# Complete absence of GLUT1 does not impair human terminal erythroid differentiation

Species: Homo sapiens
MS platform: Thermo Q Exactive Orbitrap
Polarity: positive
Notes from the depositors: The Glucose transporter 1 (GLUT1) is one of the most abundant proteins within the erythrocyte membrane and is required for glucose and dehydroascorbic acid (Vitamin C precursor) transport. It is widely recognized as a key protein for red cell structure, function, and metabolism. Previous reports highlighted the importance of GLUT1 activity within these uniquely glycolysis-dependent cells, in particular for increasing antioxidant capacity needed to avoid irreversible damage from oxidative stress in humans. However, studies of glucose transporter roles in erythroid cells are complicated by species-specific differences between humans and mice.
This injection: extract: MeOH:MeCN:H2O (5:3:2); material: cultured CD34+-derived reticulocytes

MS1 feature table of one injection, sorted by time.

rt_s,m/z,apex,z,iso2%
239,243.899,7.5e4,-,-
239,74.531,7.4e4,-,-
239,175.492,7.3e4,-,-
239,196.993,6.8e4,-,-
239,250.858,5.6e4,-,-
239,71.930,5.0e4,-,-
239,283.898,4.5e4,-,-
239,153.993,3.3e5,-,-
239,305.899,3.0e5,-,-
239,300.920,2.6e5,-,-
239,130.008,2.4e5,-,-
239,272.902,2.4e5,-,-
239,129.979,2.3e5,-,-
239,89.004,2.0e5,-,-
239,464.722,1.9e5,-,-
239,157.974,1.9e5,-,-
239,193.989,1.7e5,-,-
239,135.992,1.4e5,-,-
239,327.918,1.4e5,-,-
239,109.970,1.3e5,-,-
239,313.928,1.3e5,-,-
239,714.642,1.3e5,-,-
239,243.395,1.2e5,-,-
239,336.802,1.2e5,-,-
239,190.943,1.1e5,-,-
239,244.907,1.0e5,-,-
239,331.914,9.6e4,-,-
239,271.894,9.5e4,-,-
239,201.991,9.5e4,-,-
239,290.887,9.1e4,-,-
239,82.000,8.9e4,-,-
239,147.952,8.6e4,-,-
239,261.894,7.7e4,-,-
239,226.896,7.4e4,-,-
239,99.011,3.2e5,-,-
239,234.956,2.2e5,-,-
239,354.768,2.1e5,-,-
239,166.486,1.8e5,-,-
239,123.964,1.7e5,-,-
239,291.884,1.5e5,-,-
239,183.982,1.5e5,-,-
239,160.964,1.5e5,-,-
239,152.489,1.3e5,-,-
239,197.001,1.3e5,-,-
239,90.904,1.2e5,-,-
239,83.930,9.7e4,-,-
239,163.965,9.1e4,-,-
239,150.991,9.0e4,-,-
239,245.865,8.7e4,-,-
239,124.968,8.0e4,-,-
239,356.766,7.9e4,-,-
239,357.823,7.7e4,-,-
239,168.998,6.3e4,-,-
239,74.033,5.8e4,-,-
239,70.959,5.5e4,-,-
239,134.928,5.3e4,-,-
239,143.963,1.7e5,-,-
239,133.975,1.4e5,-,-
239,276.896,1.4e5,-,-
239,119.025,1.3e5,-,-
239,213.946,9.3e4,-,-
239,121.957,7.2e4,-,-
239,952.853,6.9e4,-,-
239,201.865,6.8e4,-,-
239,101.012,6.7e4,-,-
239,281.856,5.6e4,-,-
239,215.460,5.3e4,-,-
240,286.891,2.7e5,-,-
240,92.007,2.4e5,-,-
240,366.797,1.2e5,-,-
240,300.897,1.2e5,-,-
240,262.877,1.2e5,-,-
240,102.509,1.1e5,-,-
240,87.506,1.1e5,-,-
240,364.797,1.1e5,-,-
240,306.894,9.4e4,-,-
240,659.977,8.4e4,-,-
240,297.867,6.7e4,-,-
240,301.904,6.0e4,-,-
240,115.522,6.0e4,-,-
240,86.506,5.6e4,-,-
240,121.966,2.9e5,-,-
240,143.039,1.6e5,-,-
240,140.981,9.0e4,-,-
240,135.970,7.8e4,-,-
240,160.970,6.0e4,-,-
240,117.980,5.5e4,-,-
240,98.016,1.8e5,-,-
240,113.941,1.6e5,-,-
240,140.966,8.8e4,-,-
240,96.972,6.6e4,-,-
240,94.946,5.6e4,-,-
240,102.128,5.3e4,-,-
240,144.962,5.3e4,-,-
241,101.012,9.3e4,-,-
241,132.978,8.0e4,-,-
241,127.972,2.3e5,-,-
241,175.954,4.0e4,-,-
241,238.462,4.2e4,-,-
241,113.931,3.9e4,-,-
242,128.971,7.6e4,-,-
242,67.936,7.4e4,-,-
242,857.367,6.5e4,-,-
242,247.864,6.2e4,-,-
242,146.973,6.0e4,-,-
242,97.016,4.4e4,-,-
242,137.998,3.7e4,-,-
242,152.477,2.4e5,-,-
242,83.997,2.1e5,-,-
242,77.501,1.9e5,-,-
242,68.496,1.8e5,-,-
242,110.954,1.8e5,-,-
242,87.506,1.3e5,-,-
242,90.948,1.1e5,-,-
242,117.967,1.0e5,-,-
242,84.995,9.5e4,-,-
242,84.938,7.9e4,-,-
242,127.980,7.5e4,-,-
242,136.462,7.5e4,-,-
242,183.962,7.0e4,-,-
242,83.499,5.4e4,-,-
242,131.022,5.2e4,-,-
242,295.110,4.3e4,-,-
242,137.923,4.1e4,-,-
242,86.007,1.7e5,-,-
242,130.933,8.7e4,-,-
242,179.991,7.0e4,-,-
242,257.898,4.4e4,-,-
242,281.856,4.3e4,-,-
242,354.931,3.7e4,-,-
243,138.480,2.9e5,-,-
243,124.978,1.1e5,-,-
243,251.929,8.5e4,-,-
243,314.849,6.6e4,-,-
243,267.900,6.6e4,-,-
243,178.949,5.0e4,-,-
243,145.980,4.5e4,-,-
243,160.969,3.5e4,-,-
243,85.946,9.4e4,-,-
243,211.940,4.9e4,-,-
243,284.910,4.7e4,-,-
243,290.887,3.8e4,-,-
244,126.964,1.0e5,-,-
244,217.949,6.8e4,-,-
244,127.457,4.1e4,-,-
244,134.927,4.0e4,-,-
244,137.964,2.8e5,-,-
244,142.967,1.5e5,-,-
244,167.944,5.3e4,-,-
244,149.966,4.9e4,-,-
244,190.943,4.5e4,-,-
244,108.525,4.4e4,-,-
244,166.475,4.0e4,-,-
244,262.877,3.6e4,-,-
244,151.996,3.3e4,-,-
244,66.952,3.1e4,-,-
244,349.810,3.0e4,-,-
244,194.946,5.8e4,-,-
244,224.881,4.8e4,-,-
245,66.492,5.1e4,-,-
245,137.483,3.1e4,-,-
245,132.004,4.9e4,-,-
245,116.977,4.5e4,-,-
245,231.947,4.0e4,-,-
245,169.997,3.6e4,-,-
245,200.972,2.4e5,-,-
245,199.029,4.2e4,-,-
245,152.977,3.7e4,-,-
245,226.954,3.6e4,-,-
245,159.946,2.9e4,-,-
245,151.941,2.8e4,-,-
245,239.106,2.6e4,-,-
246,101.012,8.3e4,-,-
246,93.005,2.4e4,-,-
246,92.007,1.1e5,-,-
247,69.995,2.4e5,-,-
247,295.110,2.5e4,-,-
247,123.117,2.5e4,-,-
247,271.894,2.4e4,-,-
247,199.988,2.7e5,-,-
247,133.975,1.1e5,-,-
247,101.012,7.6e4,-,-
247,190.993,6.8e4,-,-
247,227.982,3.7e4,-,-
247,226.052,2.8e4,-,-
247,161.483,2.2e4,-,-
247,267.156,2.0e4,-,-
247,172.977,1.1e5,-,-
247,121.972,8.8e4,-,-
247,345.893,7.1e4,-,-
247,261.491,4.4e4,-,-
247,239.905,2.9e4,-,-
247,141.935,2.8e4,-,-
247,243.884,2.7e4,-,-
247,144.962,2.5e4,-,-
248,112.520,9.6e4,-,-
248,135.927,3.4e4,-,-
248,280.915,2.4e4,-,-
248,114.972,3.3e5,-,-
248,159.965,6.4e4,-,-
248,148.953,3.9e4,-,-
248,139.999,3.8e4,-,-
248,348.947,3.8e4,-,-
248,138.964,2.4e4,-,-
248,191.934,2.1e4,-,-
248,117.935,1.2e5,-,-
248,133.975,1.1e5,-,-
248,122.964,8.9e4,-,-
248,145.930,8.4e4,-,-
248,206.938,3.2e4,-,-
248,142.950,2.2e4,-,-
248,170.973,2.1e4,-,-
248,122.019,2.0e4,-,-
249,171.993,2.5e5,-,-
249,311.453,7.7e4,-,-
249,146.961,2.3e4,-,-
249,184.989,2.4e4,-,-
250,184.961,5.0e4,-,-
250,164.995,1.9e4,-,-
250,87.506,1.0e5,-,-
250,100.957,3.8e4,-,-
250,156.982,2.0e4,-,-
250,127.075,2.0e4,-,-
251,136.062,1.9e5,-,-
251,156.966,1.6e5,-,-
251,163.940,9.7e4,-,-
251,236.938,8.6e4,-,-
251,226.954,3.6e4,-,-
251,152.972,3.4e4,-,-
251,234.947,3.0e4,-,-
251,226.052,2.7e4,-,-
251,224.988,2.4e4,-,-
251,79.499,2.1e4,-,-
251,163.998,1.7e4,-,-
251,116.968,2.9e4,-,-
251,200.201,1.7e4,-,-
251,113.060,1.6e4,-,-
251,208.944,6.0e4,-,-
251,177.064,3.8e4,-,-
251,138.972,2.3e4,-,-
251,204.087,1.9e4,-,-
251,281.946,1.6e4,-,-
252,88.005,2.1e5,-,-
252,85.040,4.8e4,-,-
252,72.069,3.8e4,-,-
252,210.933,2.5e4,-,-
252,195.912,2.4e4,-,-
252,293.174,1.8e4,-,-
252,88.933,1.7e4,-,-
253,301.474,3.8e4,-,-
253,289.966,2.9e4,-,-
253,232.980,2.1e4,-,-
253,140.966,1.6e4,-,-
254,280.960,2.7e4,-,-
254,462.146,2.4e4,-,-
254,217.949,1.6e4,-,-
254,95.044,1.5e4,-,-
254,87.506,9.5e4,-,-
254,606.919,3.8e4,-,-
254,138.964,1.8e4,-,-
254,202.180,1.4e4,-,-
254,608.088,1.3e4,-,-
255,79.000,1.8e5,-,-
255,185.153,1.6e4,-,-
255,116.952,1.4e4,-,-
255,83.039,1.5e4,-,-
255,193.921,1.7e4,-,-
256,110.072,1.5e4,-,-
256,299.079,1.4e4,-,-
256,88.504,1.8e4,-,-
256,71.930,1.3e4,-,-
257,79.000,1.5e5,-,-
257,151.941,1.7e4,-,-
257,204.087,1.4e4,-,-
257,164.995,2.1e4,-,-
257,201.972,1.8e4,-,-
257,199.029,1.6e4,-,-
257,207.985,1.4e4,-,-
257,168.919,1.3e4,-,-
257,280.162,1.3e4,-,-
257,192.979,1.3e4,-,-
257,578.924,1.3e4,-,-
258,138.972,1.3e4,-,-
258,108.518,2.6e4,-,-
258,201.008,1.5e4,-,-
259,110.941,1.5e4,-,-
259,163.998,1.4e4,-,-
259,170.973,1.9e4,-,-
259,172.152,1.5e4,-,-
259,150.014,1.5e4,-,-
259,144.138,1.4e4,-,-
259,114.948,1.3e4,-,-
259,194.117,1.3e4,-,-
260,234.933,1.4e4,-,-
260,90.001,1.3e4,-,-
260,538.163,1.1e4,-,-
261,285.917,1.4e4,-,-
261,152.972,1.3e4,-,-
262,758.221,1.5e4,-,-
262,157.086,1.3e4,-,-
262,314.849,1.1e4,-,-
263,126.103,3.0e4,-,-
263,281.946,1.3e4,-,-
263,227.200,1.2e4,-,-
264,97.077,1.4e4,-,-
264,263.865,1.3e4,-,-
264,429.088,9.5e3,-,-
264,447.116,1.5e4,-,-
264,151.950,1.4e4,-,-
264,112.007,1.1e4,-,-
264,149.953,2.3e4,-,-
264,173.985,1.2e4,-,-
264,140.966,1.1e4,-,-
264,132.102,1.1e4,-,-
264,156.975,9.7e3,-,-
265,703.213,1.2e4,-,-
265,201.972,1.1e4,-,-
265,234.933,1.0e4,-,-
266,102.034,1.3e4,-,-
268,132.933,1.2e4,-,-
268,72.029,1.3e4,-,-
269,84.064,1.5e4,-,-
269,215.911,1.1e4,-,-
269,177.956,1.0e4,-,-
269,70.515,1.0e4,-,-
269,163.075,9.7e3,-,-
269,116.952,8.1e3,-,-
269,119.975,1.2e4,-,-
269,131.969,9.8e3,-,-
270,285.917,1.2e4,-,-
270,207.985,1.1e4,-,-
270,241.216,1.1e4,-,-
270,140.985,1.0e4,-,-
270,187.960,1.1e4,-,-
270,206.067,1.0e4,-,-
270,79.520,9.1e3,-,-
272,166.943,8.7e3,-,-
272,129.055,8.3e3,-,-
273,97.029,1.2e4,-,-
273,119.082,1.0e4,-,-
273,112.007,8.8e3,-,-
273,217.960,9.6e3,-,-
273,578.924,9.1e3,-,-
273,229.180,7.6e3,-,-
274,313.273,1.1e4,-,-
274,173.985,1.0e4,-,-
274,521.136,1.2e4,-,-
274,91.051,1.1e4,-,-
274,464.130,8.4e3,-,-
274,110.105,8.3e3,-,-
275,147.952,1.2e4,-,-
275,221.153,1.1e4,-,-
275,348.070,7.6e3,-,-
276,211.931,1.0e4,-,-
276,141.935,9.1e3,-,-
278,88.113,1.1e4,-,-
278,141.127,1.3e4,-,-
278,115.039,9.6e3,-,-
278,195.138,7.7e3,-,-
279,269.247,1.1e4,-,-
279,129.958,9.2e3,-,-
279,114.948,8.8e3,-,-
279,187.134,8.6e3,-,-
279,85.085,8.1e3,-,-
279,170.961,7.8e3,-,-
279,115.964,1.3e5,-,-
279,429.088,1.1e4,-,-
279,117.091,1.0e4,-,-
279,91.057,9.8e3,-,-
279,111.010,9.6e3,-,-
279,198.001,9.1e3,-,-
279,139.039,8.2e3,-,-
279,184.969,8.2e3,-,-
279,213.159,8.1e3,-,-
280,153.959,1.0e4,-,-
280,74.069,1.0e4,-,-
280,172.169,8.6e3,-,-
280,173.117,7.9e3,-,-
280,97.010,1.2e4,-,-
280,108.914,1.0e4,-,-
280,146.081,9.9e3,-,-
280,96.045,8.6e3,-,-
280,135.081,8.4e3,-,-
280,156.991,7.6e3,-,-
281,179.107,8.8e3,-,-
282,313.273,9.1e3,-,-
282,238.107,1.3e4,-,-
282,140.985,8.6e3,-,-
282,229.216,8.3e3,-,-
282,113.035,8.1e3,-,-
283,97.010,1.0e4,-,-
283,165.091,7.7e3,-,-
283,139.050,9.5e3,-,-
284,289.201,9.9e3,-,-
284,91.058,8.4e3,-,-
284,89.072,8.3e3,-,-
284,129.053,8.3e3,-,-
284,254.083,8.0e3,-,-
285,101.012,1.0e4,-,-
285,170.973,8.0e3,-,-
